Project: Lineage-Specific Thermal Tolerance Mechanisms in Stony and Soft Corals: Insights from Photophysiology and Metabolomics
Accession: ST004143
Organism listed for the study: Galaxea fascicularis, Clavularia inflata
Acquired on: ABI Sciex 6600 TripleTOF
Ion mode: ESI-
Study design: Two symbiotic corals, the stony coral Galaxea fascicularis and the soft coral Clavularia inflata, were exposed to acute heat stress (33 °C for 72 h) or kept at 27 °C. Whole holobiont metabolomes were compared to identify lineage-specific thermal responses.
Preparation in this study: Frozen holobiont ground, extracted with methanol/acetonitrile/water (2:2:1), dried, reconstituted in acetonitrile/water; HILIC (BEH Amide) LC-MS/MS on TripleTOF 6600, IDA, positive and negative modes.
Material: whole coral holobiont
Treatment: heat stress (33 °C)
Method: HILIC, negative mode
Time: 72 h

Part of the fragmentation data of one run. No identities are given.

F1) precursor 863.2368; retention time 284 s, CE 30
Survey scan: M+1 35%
787.234	8
863.226	100

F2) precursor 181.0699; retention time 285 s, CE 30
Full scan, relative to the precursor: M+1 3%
40.020	100
52.017	17
55.016	40
59.014	18
71.015	13
84.015	14
93.034	38

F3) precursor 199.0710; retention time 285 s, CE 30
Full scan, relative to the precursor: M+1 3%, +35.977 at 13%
43.001	30
98.991	15
116.928	100

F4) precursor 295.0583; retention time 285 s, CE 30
80.962	33
116.925	100

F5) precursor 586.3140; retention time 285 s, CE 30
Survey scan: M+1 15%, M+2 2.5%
367.099	2
542.293	100
586.313	78

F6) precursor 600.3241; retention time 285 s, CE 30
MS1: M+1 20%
600.346	100

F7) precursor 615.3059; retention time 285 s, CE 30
615.316	100

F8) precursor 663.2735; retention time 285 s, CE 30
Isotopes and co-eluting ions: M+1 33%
504.191	17
619.239	23
663.272	100

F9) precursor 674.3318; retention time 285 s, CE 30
630.285	5
674.337	100

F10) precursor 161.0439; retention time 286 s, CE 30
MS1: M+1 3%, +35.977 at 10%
41.003	26
43.019	16
59.015	100
95.019	8

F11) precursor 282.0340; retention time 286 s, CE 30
42.002	32
71.017	8
94.977	48
119.979	32
124.003	33
161.990	100

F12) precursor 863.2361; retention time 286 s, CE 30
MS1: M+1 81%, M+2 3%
787.232	13
845.185	12
845.234	21
863.235	100

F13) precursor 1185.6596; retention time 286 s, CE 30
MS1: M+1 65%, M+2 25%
703.207	4
931.443	3
957.448	1
957.468	1
975.463	1
1185.672	100

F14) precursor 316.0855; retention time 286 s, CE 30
61.989	100

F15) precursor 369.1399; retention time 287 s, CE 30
61.011	6
72.995	9
101.022	5
113.025	8
189.052	25
189.061	36
207.068	67
249.080	100
279.090	49
309.097	79

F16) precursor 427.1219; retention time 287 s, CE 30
113.020	7
205.046	13
277.078	53
337.095	100

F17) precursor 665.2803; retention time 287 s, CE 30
621.259	22
665.284	100

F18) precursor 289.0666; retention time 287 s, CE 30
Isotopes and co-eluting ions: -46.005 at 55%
61.990	35
130.083	100

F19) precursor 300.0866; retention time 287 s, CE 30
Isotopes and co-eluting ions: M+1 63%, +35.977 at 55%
59.016	77
61.990	44
71.015	47
159.986	42
173.960	73
185.027	30
213.024	24
224.029	100
226.061	17

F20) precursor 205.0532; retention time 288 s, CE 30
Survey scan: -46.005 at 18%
59.016	100

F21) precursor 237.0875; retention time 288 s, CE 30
59.016	2
61.989	6
73.041	6
114.973	13
119.047	6
132.983	2
134.959	5
158.961	100

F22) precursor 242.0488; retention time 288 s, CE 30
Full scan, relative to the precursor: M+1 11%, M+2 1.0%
61.989	100

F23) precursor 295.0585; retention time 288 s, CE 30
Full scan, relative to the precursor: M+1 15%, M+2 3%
80.965	3
136.993	9
154.016	7
157.060	3
158.045	2
179.079	1
197.094	4
216.944	1
277.056	2
295.062	100

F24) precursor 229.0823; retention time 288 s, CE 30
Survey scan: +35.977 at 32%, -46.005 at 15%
128.035	100

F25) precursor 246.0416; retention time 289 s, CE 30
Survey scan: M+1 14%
61.990	27
138.054	100

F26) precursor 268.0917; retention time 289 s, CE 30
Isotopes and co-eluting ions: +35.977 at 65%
61.987	80
108.056	100

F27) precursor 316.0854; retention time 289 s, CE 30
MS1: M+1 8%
61.988	100

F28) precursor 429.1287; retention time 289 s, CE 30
59.015	30
61.992	61
72.992	100

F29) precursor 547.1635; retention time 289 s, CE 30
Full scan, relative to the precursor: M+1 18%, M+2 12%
367.091	16
367.104	100

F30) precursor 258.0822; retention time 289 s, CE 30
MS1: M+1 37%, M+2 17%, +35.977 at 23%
72.993	40
116.072	100

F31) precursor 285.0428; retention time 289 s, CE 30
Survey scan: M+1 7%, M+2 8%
43.001	13
59.012	7
187.012	100
205.012	42
249.029	100

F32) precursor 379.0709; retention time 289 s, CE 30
61.990	100

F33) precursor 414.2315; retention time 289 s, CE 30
116.072	75
209.087	100

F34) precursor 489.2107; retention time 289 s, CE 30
281.119	100
489.208	33

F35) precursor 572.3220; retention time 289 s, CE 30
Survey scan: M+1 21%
572.314	100
572.349	67

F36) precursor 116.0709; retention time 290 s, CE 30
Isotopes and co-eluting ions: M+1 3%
42.000	65
99.925	100

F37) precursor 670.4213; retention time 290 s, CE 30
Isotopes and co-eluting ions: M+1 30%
521.326	3
625.214	8
626.400	37
670.421	100

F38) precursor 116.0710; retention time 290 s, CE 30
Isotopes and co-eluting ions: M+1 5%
116.068	100

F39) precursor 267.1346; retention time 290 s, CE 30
59.014	77
87.016	49
96.960	21
98.958	100

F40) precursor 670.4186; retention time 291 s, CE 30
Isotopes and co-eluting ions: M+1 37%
626.391	34
626.443	3
670.415	100

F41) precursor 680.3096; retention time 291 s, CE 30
680.260	5
680.315	100
680.358	3

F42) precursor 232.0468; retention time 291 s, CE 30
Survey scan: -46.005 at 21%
59.015	77
98.977	100
142.964	60

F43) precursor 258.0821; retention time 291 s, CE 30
61.990	43
116.074	100

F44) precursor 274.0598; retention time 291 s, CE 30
59.019	16
61.988	20
116.070	100

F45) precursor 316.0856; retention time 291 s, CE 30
61.989	100

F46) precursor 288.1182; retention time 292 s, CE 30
172.110	48
184.104	100

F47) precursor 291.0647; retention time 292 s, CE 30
59.013	64
175.001	83
254.943	100

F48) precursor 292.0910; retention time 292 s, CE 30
255.952	100

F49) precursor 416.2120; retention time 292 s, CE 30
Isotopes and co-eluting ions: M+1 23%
338.133	100
355.191	20
372.178	68
372.197	73

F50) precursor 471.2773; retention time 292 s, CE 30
128.034	82
169.035	63
241.117	100

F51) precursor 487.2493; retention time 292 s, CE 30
172.105	100
443.204	80

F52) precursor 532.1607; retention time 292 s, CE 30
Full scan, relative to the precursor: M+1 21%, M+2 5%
45.995	1
61.989	100
134.041	3

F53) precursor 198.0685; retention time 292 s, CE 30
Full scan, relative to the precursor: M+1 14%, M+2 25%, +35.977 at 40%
116.069	100

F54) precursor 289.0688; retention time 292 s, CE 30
59.011	100

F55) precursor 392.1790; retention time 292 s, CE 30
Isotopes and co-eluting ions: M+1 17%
357.151	100

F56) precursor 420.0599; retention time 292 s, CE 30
61.988	100

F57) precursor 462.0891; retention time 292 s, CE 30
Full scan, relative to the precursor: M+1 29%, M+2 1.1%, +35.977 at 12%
96.961	5
240.989	6
241.004	17
462.087	100

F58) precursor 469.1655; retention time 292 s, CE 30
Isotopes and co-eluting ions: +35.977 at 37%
134.047	100

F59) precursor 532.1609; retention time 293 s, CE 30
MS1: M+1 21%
61.989	100
134.047	2
514.234	2

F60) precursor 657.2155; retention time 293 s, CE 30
657.211	100
657.327	27

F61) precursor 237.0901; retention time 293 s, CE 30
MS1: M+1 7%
79.959	44
158.960	100

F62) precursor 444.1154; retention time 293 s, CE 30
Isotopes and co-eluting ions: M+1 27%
138.056	22
168.065	100
202.049	9
400.220	25

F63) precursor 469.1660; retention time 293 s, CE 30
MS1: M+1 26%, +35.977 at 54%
133.657	1
134.047	100

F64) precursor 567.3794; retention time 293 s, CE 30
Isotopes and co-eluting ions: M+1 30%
242.151	9
523.400	13
567.383	100

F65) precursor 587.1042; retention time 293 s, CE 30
116.070	21
116.929	100

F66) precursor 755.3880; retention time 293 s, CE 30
667.346	8
711.365	28
755.385	100

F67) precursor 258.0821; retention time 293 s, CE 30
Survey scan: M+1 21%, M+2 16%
59.014	32
61.988	10
116.071	100
198.077	35

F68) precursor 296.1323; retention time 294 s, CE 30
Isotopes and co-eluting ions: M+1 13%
59.013	10
89.022	11
115.711	5
116.072	100

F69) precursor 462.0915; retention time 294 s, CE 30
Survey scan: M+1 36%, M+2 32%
61.986	1
96.959	6
114.062	3
167.083	4
241.002	20
282.038	13
366.098	3
462.091	100

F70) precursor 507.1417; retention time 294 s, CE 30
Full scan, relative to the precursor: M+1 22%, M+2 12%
116.071	4
134.046	100
253.092	17

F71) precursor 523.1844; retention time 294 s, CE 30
128.038	4
332.124	34
505.155	7
523.186	100

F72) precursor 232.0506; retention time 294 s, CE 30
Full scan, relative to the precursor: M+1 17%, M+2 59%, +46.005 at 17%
59.014	29
98.977	100
100.040	10

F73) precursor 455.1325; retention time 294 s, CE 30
129.017	41
231.039	37
275.065	100
335.072	88

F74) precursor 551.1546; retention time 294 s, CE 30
80.916	61
116.073	65
134.044	35
491.122	100

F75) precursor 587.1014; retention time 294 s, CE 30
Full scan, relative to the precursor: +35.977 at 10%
61.991	11
116.930	100
134.051	25

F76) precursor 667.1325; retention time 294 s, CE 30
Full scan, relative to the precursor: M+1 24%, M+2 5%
210.987	1
667.137	100

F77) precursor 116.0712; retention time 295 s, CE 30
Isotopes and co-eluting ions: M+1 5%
41.999	60
99.932	35
116.074	100

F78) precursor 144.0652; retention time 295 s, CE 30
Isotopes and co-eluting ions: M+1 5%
41.999	100
61.989	38
82.032	15
99.924	97

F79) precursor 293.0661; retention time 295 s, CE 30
61.989	31
131.015	36
203.036	33
221.155	46
233.048	36
293.069	100

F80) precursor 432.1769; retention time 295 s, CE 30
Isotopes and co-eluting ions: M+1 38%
128.031	16
241.064	100
241.122	33
241.140	44
259.132	46
274.060	36

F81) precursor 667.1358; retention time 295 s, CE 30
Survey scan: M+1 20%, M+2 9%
667.138	100
667.209	1

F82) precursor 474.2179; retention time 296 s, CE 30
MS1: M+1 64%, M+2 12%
171.074	2
186.092	9
230.109	3
386.166	100
430.198	21

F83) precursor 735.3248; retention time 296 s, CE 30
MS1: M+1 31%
116.073	3
203.062	1
264.052	8
265.146	100

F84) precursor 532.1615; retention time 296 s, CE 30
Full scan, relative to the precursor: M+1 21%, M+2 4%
61.989	100

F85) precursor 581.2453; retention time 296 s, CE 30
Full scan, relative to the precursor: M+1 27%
61.988	2
293.143	4
537.249	10
537.280	2
581.250	100

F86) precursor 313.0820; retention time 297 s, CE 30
59.015	12
61.989	100
71.012	5
89.024	12
91.020	3
119.037	3
133.045	3
143.034	3
161.045	4
253.092	10

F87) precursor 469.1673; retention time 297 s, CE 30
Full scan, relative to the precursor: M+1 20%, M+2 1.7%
61.989	1
134.046	100

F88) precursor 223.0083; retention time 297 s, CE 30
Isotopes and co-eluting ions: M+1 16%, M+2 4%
43.000	5
59.016	32
102.966	17
120.978	100
160.999	52

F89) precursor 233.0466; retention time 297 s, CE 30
43.000	19
100.000	13
131.018	77
136.934	11
141.034	99
154.947	100
171.048	34
172.964	34
196.956	18
196.970	18

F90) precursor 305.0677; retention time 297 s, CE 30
59.014	12
61.991	24
98.992	30
117.032	8
120.972	12
131.014	26
141.032	9
146.974	68
160.974	100

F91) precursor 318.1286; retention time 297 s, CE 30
61.989	54
158.090	17
212.099	100
215.979	61

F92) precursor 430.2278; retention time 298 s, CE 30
61.988	100
62.984	6
144.077	5
369.165	7
386.209	27

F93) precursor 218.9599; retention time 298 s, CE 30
59.014	15
59.022	6
100.933	19
116.932	100
126.951	9

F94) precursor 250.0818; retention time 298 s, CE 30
94.030	100

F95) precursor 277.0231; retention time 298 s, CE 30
59.016	35
116.952	45
258.938	100

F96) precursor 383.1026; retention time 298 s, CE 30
197.091	100

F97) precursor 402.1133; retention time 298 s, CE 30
61.990	38
142.055	100

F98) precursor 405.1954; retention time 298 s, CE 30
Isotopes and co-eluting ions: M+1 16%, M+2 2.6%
143.052	24
257.168	65
269.158	13
301.144	21
301.159	42
313.148	54
331.156	48
331.169	22
331.176	26
361.176	100

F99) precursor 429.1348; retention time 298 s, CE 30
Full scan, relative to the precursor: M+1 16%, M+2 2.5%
61.989	100

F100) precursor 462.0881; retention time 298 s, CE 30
361.049	20
462.092	100
